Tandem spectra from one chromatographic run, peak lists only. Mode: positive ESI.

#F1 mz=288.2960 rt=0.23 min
strong (>30%): 81.0762 88.0738 106.0819 249.9028 181.9278 200.9462 158.9693 154.0955 192.0868 228.9130 132.9163 160.0504 165.0824 270.2951 139.9538 156.9690 176.9887 270.2553 88.0818

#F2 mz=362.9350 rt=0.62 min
strong (>30%): 90.9809 120.0859
medium (5-30%): 170.0987 274.1282 228.8760 158.9718 165.0605 210.0874 103.0519 116.0552 160.0757 104.0618 157.0271 79.0589 70.0694 69.0730 334.1432 253.1537 161.1298
weak (<5%): 179.0827 118.0680 207.1561

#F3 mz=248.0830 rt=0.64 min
strong (>30%): 88.0244 116.0552
medium (5-30%): 59.9928 150.0486 160.0336 99.0462 175.0514 117.0596 116.8771 144.0870
weak (<5%): 134.0633 153.1069 132.0018 131.0808 235.1291 118.0507 134.0975 74.1008 86.1062 105.0421 125.0353 121.0804

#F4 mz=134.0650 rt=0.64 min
strong (>30%): 119.0386 92.0276
medium (5-30%): 94.0427 120.0435
weak (<5%): 77.0400 93.0617

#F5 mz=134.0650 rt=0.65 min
strong (>30%): 119.0390 92.0286
medium (5-30%): 94.0449 120.0424
weak (<5%): 67.0298 77.0427 109.0511 82.0457 65.0150

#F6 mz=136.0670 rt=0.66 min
strong (>30%): 119.0390 92.0274
medium (5-30%): 136.0676 93.0484 94.0429 65.0167 120.0417
weak (<5%): 93.0318 121.0406 91.0601 109.0547

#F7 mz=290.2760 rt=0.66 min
strong (>30%): 88.0792 242.2542
medium (5-30%): 118.0894 243.2570
weak (<5%): 74.0638 89.0828 290.2774 272.2689

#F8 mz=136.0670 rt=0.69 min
strong (>30%): 119.0387 92.0281
medium (5-30%): 136.0659 93.0483 94.0441 65.0174 120.0395
weak (<5%): 109.0556 67.0313 80.0511

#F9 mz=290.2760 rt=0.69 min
strong (>30%): 88.0792 242.2536
medium (5-30%): 118.0900 243.2591
weak (<5%): 89.0824 290.2767

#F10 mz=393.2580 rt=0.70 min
strong (>30%): 393.2555
medium (5-30%): 120.0853
weak (<5%): 86.0991 136.0808 91.0592 185.1137 306.1467 98.1007 119.0546 121.0851 219.1166 226.1570 114.0570 84.0509 166.0921 136.0637 108.0444 266.1936 144.0738 304.1399 164.1106 169.0745

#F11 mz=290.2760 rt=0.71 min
strong (>30%): 88.0794 242.2543
medium (5-30%): 118.0902 243.2574
weak (<5%): 74.0627 89.0833 86.0620

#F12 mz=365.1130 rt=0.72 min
strong (>30%): 365.1147
medium (5-30%): 96.0465 136.0650 120.0848 277.2245 88.0211 152.0767 294.1204 146.0616 116.0578 134.0608 347.1042 149.0681 203.0599 99.0688 83.0490 185.0448 97.0341 144.0684 163.0850 126.0598 139.0612

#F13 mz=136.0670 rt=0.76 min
strong (>30%): 119.0387 92.0272
medium (5-30%): 136.0665 120.0392 94.0420 65.0143
weak (<5%): 93.0475 110.0364 67.0331 109.0550 122.0348 120.0253

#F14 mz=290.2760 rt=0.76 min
strong (>30%): 88.0789 242.2543
medium (5-30%): 118.0899 86.0639 243.2554
weak (<5%): 89.0812 84.0492 74.0651 100.0802 119.0895

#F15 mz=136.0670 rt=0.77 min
strong (>30%): 119.0388 92.0271
medium (5-30%): 136.0666 94.0430 120.0432 67.0338 110.0379
weak (<5%): 93.0347

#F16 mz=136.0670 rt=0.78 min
strong (>30%): 119.0390
medium (5-30%): 92.0279 94.0436 110.0357 82.0420
weak (<5%): 108.0523 107.0597 91.0576 136.0670 65.0139 108.0760 77.0115 120.0463 67.0334 120.0216 55.0313 80.9782

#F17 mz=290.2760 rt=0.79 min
strong (>30%): 88.0798 242.2540
medium (5-30%): 118.0880 243.2587 86.0638 290.2725 89.0824
weak (<5%): 185.0706 136.0770 91.0578 272.2673 207.1560 119.0517 105.0714 192.0873 74.0634 134.0664 129.0051 111.0394 117.0714 145.0802 90.0809

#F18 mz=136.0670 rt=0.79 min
strong (>30%): 119.0392 92.0280
medium (5-30%): 136.0670 120.0453 91.0571 82.0426 94.0440 110.0393 110.0572
weak (<5%): 109.0527 77.0109 65.0159 109.0782 91.0347 80.0487 107.0527 96.0436

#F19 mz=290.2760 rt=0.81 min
strong (>30%): 88.0790 242.2536
medium (5-30%): 118.0908 243.2573
weak (<5%): 86.0635 133.0570 105.0763 91.0497 110.0624 290.2778 162.0595 119.0505 84.0467 89.0817 180.0946

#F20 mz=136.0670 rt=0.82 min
strong (>30%): 119.0379 92.0281
medium (5-30%): 91.0481 94.0394 79.0589 136.0654 66.0353 110.0348 76.0177
weak (<5%): 107.0619 65.0180 77.0143 82.0434 107.0523 56.9703 94.0732 120.0255 83.0709 94.1008 121.0418 95.0283 95.0464

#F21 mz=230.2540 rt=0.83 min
strong (>30%): 143.0781 84.0844 130.0698 86.1007 115.0554 158.0995
medium (5-30%): 84.0473 89.0345 168.0836 106.0383 159.0973 124.9538 183.0943 100.0755 98.0268 128.0600 129.0680 111.0474 125.0417 143.1284 86.0666 167.0798

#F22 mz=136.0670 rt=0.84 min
strong (>30%): 119.0389 92.0282
medium (5-30%): 94.0450 67.0461 80.0546 67.0340 91.0576 79.0616 65.0420
weak (<5%): 55.0271 92.0511 65.0509 116.0714 70.0654 82.0437 120.0581 80.9805 82.0683 93.0217 94.0320 65.0130 114.0386

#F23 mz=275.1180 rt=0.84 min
strong (>30%): 107.0521 85.0440 111.0419 120.0856 91.0587 138.0618 96.0479 126.0616
medium (5-30%): 146.0615 110.0625 167.0821 103.0581 136.0796 83.0672 98.9749 104.0661 88.0818 98.0617 202.0856 98.0425 105.0732 84.0467

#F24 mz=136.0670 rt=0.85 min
strong (>30%): 119.0393 92.0273
medium (5-30%): 91.0517 94.0700 94.0444 80.0454 82.0443 107.0593 136.0707 95.0596 93.0353 110.0364 77.0217 83.0650
weak (<5%): 108.0824 120.0287 120.0409 119.0783 120.0355 77.0394 65.0864 78.0418

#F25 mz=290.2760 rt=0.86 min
strong (>30%): 88.0794 242.2545
medium (5-30%): 118.0901 243.2574 86.0633 91.0567
weak (<5%): 136.0762 290.2784 188.9251 122.0278 108.0417 144.0742 147.0513 154.1335 131.0742 74.0636 136.0605 94.0337 85.0346 86.1008 83.0647

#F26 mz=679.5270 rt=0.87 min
strong (>30%): 679.5242 210.1553 209.1707 182.1589 100.1157
medium (5-30%): 336.2369 326.2874 452.3685 661.5186 435.3412 211.1575 552.4609 226.1979 453.3551 228.1653 337.2287 227.1841 662.5168 111.0462 139.0901 343.3124
weak (<5%): 436.3310

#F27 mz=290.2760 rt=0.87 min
strong (>30%): 88.0790 242.2533
medium (5-30%): 118.0906 86.0647 84.0489 136.0811 243.2575 91.0590 244.2601 97.0307 122.0272 203.1183 99.0490
weak (<5%): 120.0855 290.2738 111.0458 69.0380 136.0649 128.0602 134.0629 122.0817 147.0495

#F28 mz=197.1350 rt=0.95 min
strong (>30%): 70.0686 86.0636 154.0764
medium (5-30%): 84.0466 124.1164 98.0667 78.0367 72.0864 94.0728 134.0664 133.0859 84.0847 169.1362 98.0490 126.0475 79.0525 68.0542 84.1105 153.1053 82.0667 122.0679 110.0623

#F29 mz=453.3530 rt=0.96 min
strong (>30%): 100.1158 182.1582 210.1536 209.1716
medium (5-30%): 111.0454 183.1597 326.2850 101.1184 86.1011 139.0912 84.0478 110.0650 453.3539 128.0744 226.2006
weak (<5%): 136.0744 98.0997 83.0902 211.1571 120.0868 112.0787 84.0851

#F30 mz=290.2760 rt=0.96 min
strong (>30%): 88.0792 242.2539
medium (5-30%): 118.0903 243.2577
weak (<5%): 74.0649 89.0803 91.0566 136.0834

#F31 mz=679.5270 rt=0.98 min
strong (>30%): 210.1560 679.5250 209.1704 100.1158
medium (5-30%): 182.1592 336.2365 326.2884 661.5143 452.3691 435.3416 226.1971 211.1580 453.3605 436.3329 552.4607 337.2279 662.5183 228.1672 139.0902 227.1831 343.3162
weak (<5%): 309.2621

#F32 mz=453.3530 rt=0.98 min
strong (>30%): 100.1153 182.1604 210.1569 209.1712
medium (5-30%): 111.0505 453.3551 139.0914 226.1958 183.1625 211.1527 120.0862 126.0985 128.0764 100.0775 127.0897 326.2919 130.0559 117.1432
weak (<5%): 177.0210 126.0570 110.0633 86.1009

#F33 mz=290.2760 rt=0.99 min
strong (>30%): 88.0792 242.2540
medium (5-30%): 243.2573 118.0901
weak (<5%): 89.0818 74.0628 290.2733

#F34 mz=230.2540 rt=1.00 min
strong (>30%): 84.0843 72.0837 84.0471 143.0799 203.9237 128.0677 130.0679 154.0680 131.0777
medium (5-30%): 91.0582 212.2405 120.0468 146.0653 115.0591 144.0530 70.0680 127.0604 116.0529 118.0725 163.0938 85.0415 113.1156

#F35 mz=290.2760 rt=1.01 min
strong (>30%): 88.0791 242.2543
medium (5-30%): 118.0901 243.2579
weak (<5%): 89.0815 74.0635

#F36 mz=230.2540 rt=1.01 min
strong (>30%): 84.0484 84.0835 174.0997 146.0651 72.0850 125.0762
medium (5-30%): 230.2567 212.2510 91.0598 86.0621 140.0572 143.0755 103.0605 127.0527 134.0645 116.0575 128.0562 79.0427 115.0592 130.0699 77.0418 126.0953

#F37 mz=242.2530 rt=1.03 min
strong (>30%): 120.0842 84.0486 103.0572 98.0634 70.0678 154.0785
medium (5-30%): 91.0575 86.0997 153.0703 126.0594 88.0787 130.0690 69.0742 152.0598 77.0400 84.0857 134.0621 125.0743 93.0733 121.0887 142.0612 106.0690

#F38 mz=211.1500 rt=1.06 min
strong (>30%): 70.0683 98.0630 138.1316 154.0780
medium (5-30%): 86.1002 153.0710 125.0745 114.0942 137.0748 72.0484 112.0300
weak (<5%): 110.0649 140.0551 139.1360 127.0933 211.1480 168.0884 155.0776 82.0682 98.0429 122.0870 96.0853

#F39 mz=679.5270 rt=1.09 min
strong (>30%): 679.5236 210.1555 209.1700 100.1154
medium (5-30%): 182.1583 326.2867 661.5119 336.2367 452.3709 337.2303 226.1981 211.1555 435.3449 228.1640 453.3595 552.4548 436.3293 343.3165 227.1825
weak (<5%): 327.2814 309.2573 128.0741

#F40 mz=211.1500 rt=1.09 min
strong (>30%): 70.0680 98.0643 138.1320
medium (5-30%): 154.0789 86.0994 153.0689 114.0929 183.1511 137.0730 110.0633 91.0576 155.0832 168.0838 82.0689
weak (<5%): 122.0850 112.0317 115.0591 72.0482 167.0796 120.0863 99.0669 95.0759

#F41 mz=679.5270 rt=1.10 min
strong (>30%): 679.5229 210.1549 209.1707 100.1150
medium (5-30%): 182.1586 326.2870 336.2393 661.5126 452.3650 211.1581 226.1954 436.3331 435.3419 662.5175 337.2218 309.2596 228.1655 552.4576 453.3716 227.1825
weak (<5%): 183.1607 139.0898

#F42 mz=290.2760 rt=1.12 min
strong (>30%): 88.0789 242.2532
medium (5-30%): 118.0906 243.2567
weak (<5%): 89.0823 74.0629 120.0850 210.2231

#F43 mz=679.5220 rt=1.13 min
strong (>30%): 679.5240 210.1548 209.1699 100.1156 182.1582
medium (5-30%): 326.2869 661.5131 226.1959 336.2355 452.3713 435.3398 436.3382 227.1817 228.1670 309.2595 337.2276 552.4479 453.3539 343.3151 662.5112 211.1602 139.0919

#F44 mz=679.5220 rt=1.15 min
strong (>30%): 679.5263 210.1553 209.1691 100.1152
medium (5-30%): 182.1573 336.2338 435.3363 452.3654 661.5120 326.2847 309.2627 139.0907 327.2935 453.3671 226.1960 228.1664 552.4559 227.1796 662.5144 128.0737
weak (<5%): 436.3268 343.3152

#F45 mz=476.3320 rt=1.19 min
strong (>30%): 308.3010 326.3105 95.0889
medium (5-30%): 290.2866 121.1054 86.1007 344.3257 81.0731 323.1577 306.1391 215.0344 142.9849 309.3076 226.0786 123.0538 380.1897 143.0190 279.2847 349.1746 131.0328 93.0737 278.2900

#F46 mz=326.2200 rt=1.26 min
strong (>30%): 168.0853 212.1480
medium (5-30%): 326.2170 282.1540 169.0897 170.1010 213.1527
weak (<5%): 283.1580 167.0770 171.1040

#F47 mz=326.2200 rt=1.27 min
strong (>30%): 168.0851 212.1487 326.2182
medium (5-30%): 282.1553 170.1005 169.0899 213.1527
weak (<5%): 283.1579 167.0798

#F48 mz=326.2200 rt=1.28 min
strong (>30%): 168.0852 212.1488 326.2184
medium (5-30%): 282.1549 170.1000 169.0890 213.1502 167.0767
weak (<5%): 283.1543 209.8794 284.1682

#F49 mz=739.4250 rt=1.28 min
strong (>30%): 136.0803 115.0916 102.0590
medium (5-30%): 226.1261 249.1666 84.0491 675.4525 247.1183 86.0993 231.1044 101.0722 70.0685 243.1168 620.3224 181.1023 141.1066 198.1249 398.3058 344.1710 147.0502 389.1896 603.3095

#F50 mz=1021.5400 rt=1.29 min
strong (>30%): 184.2104 136.0798
medium (5-30%): 327.2731 278.1218 340.2661 441.3164 396.2951 285.2610 492.3242 209.1957 202.0880 347.1424 275.1090 261.0917 320.1305 493.3192 240.2387 286.1110 199.0775 250.1243 171.0805 233.0968

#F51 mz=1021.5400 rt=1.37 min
strong (>30%): 184.2076 136.0764 191.0916 366.0993 278.1208 674.3904 441.3141
medium (5-30%): 574.3728 493.3161 720.3966 396.2937 372.1230 923.4772 250.1168 461.2512 591.2315 637.3972 185.2142 788.4103 384.0982 656.3788 761.6852

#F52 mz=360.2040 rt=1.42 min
strong (>30%): 212.1492 103.0578 168.0850
medium (5-30%): 360.2031 107.0530 79.0568 213.1513 131.0535 77.0417 169.0918 170.1021 316.1382 104.0617
weak (<5%): 182.1024 105.0738 180.0842 317.1418 93.0734 84.0480 91.0564

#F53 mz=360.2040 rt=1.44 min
strong (>30%): 212.1489 168.0858 103.0579
medium (5-30%): 360.2058 107.0520 79.0568 213.1519 169.0897 77.0414 170.1009 131.0525 316.1438 84.0482
weak (<5%): 182.0993 105.0752 104.0630

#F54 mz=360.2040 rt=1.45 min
strong (>30%): 212.1492 103.0578 168.0852 360.2051 107.0528
medium (5-30%): 213.1503 169.0904 79.0574 170.1015 77.0416 316.1370 131.0537 91.0573 182.1035 226.0898 155.0743
weak (<5%): 84.0484 114.0594 86.1001 93.0776 180.0849 167.0747

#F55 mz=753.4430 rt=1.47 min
strong (>30%): 115.0898 226.1250 136.0789 102.0582 84.0485 70.0686 389.1910
medium (5-30%): 86.0982 247.1187 198.1311 268.2705 249.1651 203.1078 231.1086 620.3196 101.0691 412.2280 675.4515 72.0835 119.0531 169.1415 227.1221

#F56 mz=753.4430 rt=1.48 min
strong (>30%): 115.0911 226.1247 136.0810 102.0587 84.0471 70.0687
medium (5-30%): 181.1004 247.1145 249.1685 231.1027 198.1313 268.2715 86.0999 137.0806 260.1428 675.4504 119.0511 91.0602 398.2971 370.2964 621.3074 620.3116

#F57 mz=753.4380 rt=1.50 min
strong (>30%): 115.0909 136.0801 226.1247 84.0466 70.0684 102.0587 249.1654
medium (5-30%): 231.1076 86.0985 523.2584 198.1315 247.1197 620.3240 268.2730 246.1328 446.2153 261.1452 183.1143 260.1425 523.2886 124.1152 208.1198

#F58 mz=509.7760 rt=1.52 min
strong (>30%): 170.1584 198.1547 136.0793 182.1586
medium (5-30%): 210.1542 100.1146 209.1693 91.0575 198.2261 233.0962 107.0540 185.0575 119.0538 146.0621 184.2058 97.1091 110.0641 124.0781 120.0730 111.0486 126.0585
weak (<5%): 205.0968

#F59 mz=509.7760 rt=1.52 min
strong (>30%): 170.1587 198.1563
medium (5-30%): 182.1598 210.1549 136.0814 100.1153 171.1606 198.2258 209.1713 314.2871 111.0510 197.1713 129.0711 84.0465 199.2320 188.0761 91.0568 88.1162 183.1655
weak (<5%): 199.1561 147.0506 120.0829

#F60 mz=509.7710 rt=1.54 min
strong (>30%): 170.1584 198.1548 210.1541
medium (5-30%): 136.0799 182.1586 198.2277 209.1693 314.2865 100.1143 111.0497 171.1612 197.1703 119.0535
weak (<5%): 315.2886 91.0580 85.0300 152.1438 153.0711 84.0478 88.1163 87.0599 184.2106

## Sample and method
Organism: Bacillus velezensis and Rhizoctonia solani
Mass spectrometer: Xevo G2 Q-Tof
Preparation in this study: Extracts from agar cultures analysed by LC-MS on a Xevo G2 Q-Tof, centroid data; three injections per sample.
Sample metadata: setting: interaction zone; treatment: co-culture with R. solani
Project: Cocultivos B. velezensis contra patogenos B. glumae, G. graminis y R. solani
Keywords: coculture
